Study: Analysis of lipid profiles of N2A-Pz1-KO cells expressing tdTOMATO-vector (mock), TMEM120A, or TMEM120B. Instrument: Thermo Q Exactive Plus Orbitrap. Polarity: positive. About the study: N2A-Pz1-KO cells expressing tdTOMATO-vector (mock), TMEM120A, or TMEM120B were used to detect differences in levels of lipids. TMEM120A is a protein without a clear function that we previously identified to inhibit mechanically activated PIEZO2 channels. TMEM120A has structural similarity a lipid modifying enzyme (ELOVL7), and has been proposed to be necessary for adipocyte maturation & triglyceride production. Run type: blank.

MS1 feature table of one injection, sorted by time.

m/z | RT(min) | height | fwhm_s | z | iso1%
321.184 | 19.42 | 1.3e4 | 42 | - | -
358.241 | 19.45 | 1.3e4 | 11 | - | -
343.131 | 19.47 | 3.0e4 | 479 | - | -
394.244 | 19.47 | 1.4e4 | 4 | - | -
450.873 | 19.49 | 2.0e4 | 289 | - | -
534.962 | 19.49 | 1.5e4 | 280 | - | -
302.196 | 19.49 | 1.3e4 | 176 | - | -
567.913 | 19.51 | 3.1e4 | 16 | - | -
312.253 | 19.51 | 1.3e4 | 19 | - | -
401.207 | 19.53 | 1.3e4 | 5 | - | -
432.222 | 19.57 | 1.5e4 | 22 | - | -
363.230 | 19.57 | 1.3e4 | 21 | - | -
567.914 | 19.60 | 3.5e4 | 14 | - | -
438.290 | 19.61 | 1.3e4 | 21 | - | -
380.222 | 19.62 | 1.5e4 | 53 | - | -
433.330 | 19.63 | 1.3e4 | 10 | - | -
331.339 | 19.64 | 1.4e4 | 190 | - | -
415.105 | 19.64 | 1.3e4 | 6 | - | -
422.269 | 19.66 | 1.3e4 | 29 | - | -
466.322 | 19.68 | 1.8e4 | 337 | - | -
372.256 | 19.69 | 1.3e4 | 31 | - | -
392.264 | 19.71 | 1.6e4 | 313 | - | -
435.040 | 19.72 | 1.4e4 | 42 | - | -
310.230 | 19.73 | 1.4e4 | 30 | - | -
567.913 | 19.75 | 3.2e4 | 11 | - | -
309.203 | 19.77 | 1.5e4 | 256 | - | -
312.253 | 19.83 | 1.3e4 | 46 | - | -
517.430 | 19.84 | 1.3e4 | 70 | - | -
451.797 | 19.84 | 1.3e4 | 9 | - | -
366.820 | 19.89 | 2.0e4 | 329 | - | -
565.946 | 19.89 | 1.8e4 | 348 | - | -
349.135 | 19.89 | 1.3e4 | 59 | - | -
505.889 | 19.90 | 1.3e4 | 88 | - | -
554.967 | 19.91 | 2.6e4 | 423 | - | -
478.446 | 19.91 | 1.5e4 | 38 | - | -
596.944 | 19.92 | 1.9e4 | 316 | - | -
599.941 | 19.93 | 1.5e4 | 82 | - | -
470.332 | 19.94 | 1.3e4 | 17 | - | -
357.355 | 19.96 | 1.4e4 | 65 | - | -
556.892 | 19.97 | 1.4e4 | 217 | - | -
495.269 | 19.97 | 1.4e4 | 8 | - | -
369.383 | 19.98 | 1.5e4 | 252 | - | -
567.914 | 19.99 | 3.4e4 | 22 | - | -
343.295 | 19.99 | 1.8e4 | 377 | - | -
400.350 | 19.99 | 1.4e4 | 167 | - | -
567.909 | 20.01 | 2.1e4 | 7 | - | -
395.836 | 20.01 | 1.7e4 | 342 | - | -
358.241 | 20.01 | 1.4e4 | 13 | - | -
585.952 | 20.01 | 1.4e4 | 15 | - | -
442.337 | 20.03 | 1.3e4 | 21 | - | -
332.292 | 20.04 | 1.3e4 | 45 | - | -
433.330 | 20.06 | 1.3e4 | 21 | - | -
370.295 | 20.06 | 1.3e4 | 9 | - | -
315.173 | 20.08 | 1.5e4 | 210 | - | -
685.202 | 20.08 | 1.4e4 | 139 | - | -
537.535 | 20.10 | 1.3e4 | 118 | - | -
587.892 | 20.11 | 1.5e4 | 86 | - | -
450.300 | 20.13 | 1.5e4 | 291 | - | -
441.283 | 20.13 | 1.3e4 | 52 | - | -
430.389 | 20.15 | 1.4e4 | 143 | - | -
337.877 | 20.15 | 1.4e4 | 213 | - | -
344.315 | 20.17 | 1.4e4 | 157 | - | -
567.914 | 20.20 | 3.1e4 | 6 | - | -
535.882 | 20.21 | 4.0e4 | 370 | - | -
392.227 | 20.22 | 1.5e4 | 99 | - | -
553.893 | 20.23 | 1.8e4 | 259 | - | -
567.914 | 20.25 | 3.5e4 | 4 | - | -
505.889 | 20.25 | 1.4e4 | 13 | - | -
359.206 | 20.27 | 1.3e4 | 114 | - | -
567.914 | 20.30 | 3.6e4 | 6 | - | -
433.330 | 20.30 | 1.6e4 | 30 | - | -
615.887 | 20.32 | 2.6e4 | 307 | - | -
833.240 | 20.33 | 1.4e4 | 46 | - | -
353.976 | 20.33 | 1.3e4 | 22 | - | -
360.362 | 20.34 | 1.3e4 | 28 | - | -
533.920 | 20.35 | 1.4e4 | 47 | - | -
422.269 | 20.35 | 1.4e4 | 53 | - | -
503.414 | 20.40 | 1.3e4 | 16 | - | -
567.914 | 20.41 | 3.9e4 | 6 | - | -
420.295 | 20.44 | 1.3e4 | 35 | - | -
442.326 | 20.47 | 2.0e4 | 240 | - | -
314.341 | 20.47 | 2.0e4 | 409 | - | -
408.308 | 20.48 | 2.0e4 | 314 | - | -
452.870 | 20.51 | 3.2e4 | 301 | - | -
565.566 | 20.52 | 1.3e4 | 13 | - | -
357.355 | 20.53 | 1.3e4 | 4 | - | -
446.238 | 20.53 | 1.4e4 | 88 | - | -
374.362 | 20.54 | 1.4e4 | 72 | - | -
420.295 | 20.54 | 1.3e4 | 9 | - | -
567.914 | 20.56 | 3.1e4 | 9 | - | -
589.530 | 20.56 | 1.4e4 | 53 | - | -
335.119 | 20.60 | 1.4e4 | 8 | - | -
567.914 | 20.61 | 3.3e4 | 14 | - | -
468.322 | 20.61 | 1.3e4 | 68 | - | -
349.215 | 20.61 | 1.3e4 | 3 | - | -
312.362 | 20.62 | 1.4e4 | 211 | - | -
562.993 | 20.65 | 1.5e4 | 178 | - | -
355.283 | 20.66 | 1.6e4 | 43 | - | -
752.564 | 20.69 | 1.3e4 | 42 | - | -
400.350 | 20.71 | 1.4e4 | 15 | - | -
615.923 | 20.72 | 2.1e4 | 272 | - | -
628.499 | 20.73 | 1.7e4 | 214 | - | -
422.269 | 20.73 | 1.4e4 | 42 | - | -
383.214 | 20.74 | 2.1e4 | 144 | - | -
311.313 | 20.79 | 1.5e4 | 37 | - | -
644.494 | 20.81 | 1.3e4 | 29 | - | -
342.336 | 20.82 | 1.7e4 | 146 | - | -
487.446 | 20.82 | 1.5e4 | 94 | - | -
505.889 | 20.83 | 1.3e4 | 35 | - | -
567.914 | 20.84 | 3.5e4 | 18 | - | -
411.245 | 20.85 | 1.9e4 | 238 | - | -
414.269 | 20.88 | 2.7e4 | 286 | - | -
316.284 | 20.88 | 1.4e4 | 166 | - | -
441.283 | 20.90 | 1.4e4 | 79 | - | -
449.360 | 20.92 | 1.5e4 | 285 | - | -
567.914 | 20.98 | 3.4e4 | 6 | - | -
490.264 | 20.98 | 1.4e4 | 168 | - | -
316.248 | 20.99 | 1.3e4 | 102 | - | -
348.274 | 21.00 | 1.3e4 | 33 | - | -
469.328 | 21.02 | 2.8e4 | 196 | - | -
610.968 | 21.04 | 1.6e4 | 336 | - | -
554.905 | 21.08 | 2.0e4 | 202 | - | -
309.019 | 21.08 | 1.9e4 | 139 | - | -
567.913 | 21.09 | 3.2e4 | 7 | - | -
423.308 | 21.09 | 1.9e4 | 325 | - | -
598.939 | 21.10 | 5.1e4 | 385 | - | -
310.230 | 21.13 | 1.3e4 | 110 | - | -
307.063 | 21.15 | 3.1e4 | 335 | - | -
394.243 | 21.15 | 1.4e4 | 24 | - | -
465.295 | 21.15 | 1.3e4 | 75 | - | -
436.254 | 21.19 | 1.3e4 | 36 | - | -
567.914 | 21.21 | 3.4e4 | 8 | - | -
405.299 | 21.21 | 1.5e4 | 58 | - | -
454.867 | 21.23 | 2.5e4 | 79 | - | -
500.321 | 21.23 | 1.5e4 | 94 | - | -
495.269 | 21.24 | 1.3e4 | 49 | - | -
442.300 | 21.24 | 2.7e4 | 281 | - | -
435.040 | 21.24 | 1.4e4 | 96 | - | -
567.915 | 21.25 | 3.5e4 | 5 | - | -
303.141 | 21.27 | 1.5e4 | 110 | - | -
318.191 | 21.28 | 1.4e4 | 100 | - | -
585.952 | 21.30 | 1.4e4 | 21 | - | -
567.912 | 21.32 | 3.0e4 | 6 | - | -
446.238 | 21.35 | 1.4e4 | 57 | - | -
465.207 | 21.36 | 2.1e4 | 200 | - | -
433.004 | 21.36 | 1.4e4 | 79 | - | -
599.941 | 21.36 | 1.4e4 | 81 | - | -
508.004 | 21.37 | 1.8e4 | 243 | - | -
332.292 | 21.40 | 1.4e4 | 58 | - | -
487.359 | 21.43 | 2.6e4 | 341 | - | -
567.914 | 21.43 | 3.3e4 | 7 | - | -
594.907 | 21.46 | 1.4e4 | 65 | - | -
433.335 | 21.52 | 3.7e4 | 54 | - | -
405.299 | 21.53 | 1.3e4 | 36 | - | -
582.937 | 21.55 | 1.9e4 | 404 | - | -
307.135 | 21.56 | 3.0e4 | 318 | - | -
358.310 | 21.57 | 1.3e4 | 4 | - | -
567.913 | 21.58 | 2.5e4 | 3 | - | -
462.369 | 21.59 | 1.5e4 | 205 | - | -
332.331 | 21.62 | 5.1e4 | 579 | - | -
338.003 | 21.62 | 3.1e4 | 189 | - | -
587.892 | 21.62 | 1.3e4 | 95 | - | -
433.335 | 21.62 | 3.1e4 | 29 | - | -
311.313 | 21.62 | 1.4e4 | 49 | - | -
355.283 | 21.63 | 1.6e4 | 80 | - | -
567.913 | 21.64 | 3.0e4 | 12 | - | -
537.915 | 21.64 | 2.7e4 | 367 | - | -
833.240 | 21.64 | 1.3e4 | 90 | - | -
301.211 | 21.65 | 2.8e4 | 238 | - | -
329.242 | 21.67 | 3.1e4 | 265 | - | -
354.225 | 21.70 | 1.3e4 | 24 | - | -
405.185 | 21.71 | 1.5e4 | 226 | - | -
430.389 | 21.71 | 1.3e4 | 43 | - | -
431.219 | 21.72 | 3.3e4 | 350 | - | -
537.535 | 21.72 | 1.4e4 | 50 | - | -
394.300 | 21.75 | 2.5e4 | 183 | - | -
457.159 | 21.76 | 2.1e4 | 231 | - | -
567.913 | 21.81 | 3.0e4 | 18 | - | -
389.066 | 21.85 | 1.7e4 | 183 | - | -
441.209 | 21.87 | 1.5e4 | 212 | - | -
567.915 | 21.90 | 2.7e4 | 10 | - | -
357.261 | 21.96 | 1.9e4 | 115 | - | -
389.251 | 22.00 | 1.4e4 | 54 | - | -
332.906 | 22.01 | 1.6e4 | 22 | - | -
399.308 | 22.02 | 1.7e4 | 151 | - | -
507.148 | 22.02 | 1.7e4 | 18 | - | -
315.178 | 22.03 | 1.6e4 | 125 | - | -
399.199 | 22.05 | 1.8e4 | 129 | - | -
589.530 | 22.06 | 1.5e4 | 46 | - | -
544.240 | 22.06 | 1.3e4 | 16 | - | -
502.193 | 22.07 | 4.6e4 | 17 | 1 | 25
313.234 | 22.07 | 3.4e4 | 150 | 1 | 19
305.157 | 22.07 | 2.8e4 | 28 | - | -
332.212 | 22.07 | 1.6e4 | 70 | - | -
530.224 | 22.08 | 2.4e4 | 15 | - | -
453.209 | 22.08 | 1.6e4 | 51 | - | -
569.314 | 22.08 | 1.6e4 | 13 | - | -
396.395 | 22.08 | 1.3e4 | 17 | - | -
393.209 | 22.09 | 2.4e4 | 17 | - | -
344.228 | 22.09 | 2.4e4 | 43 | - | -
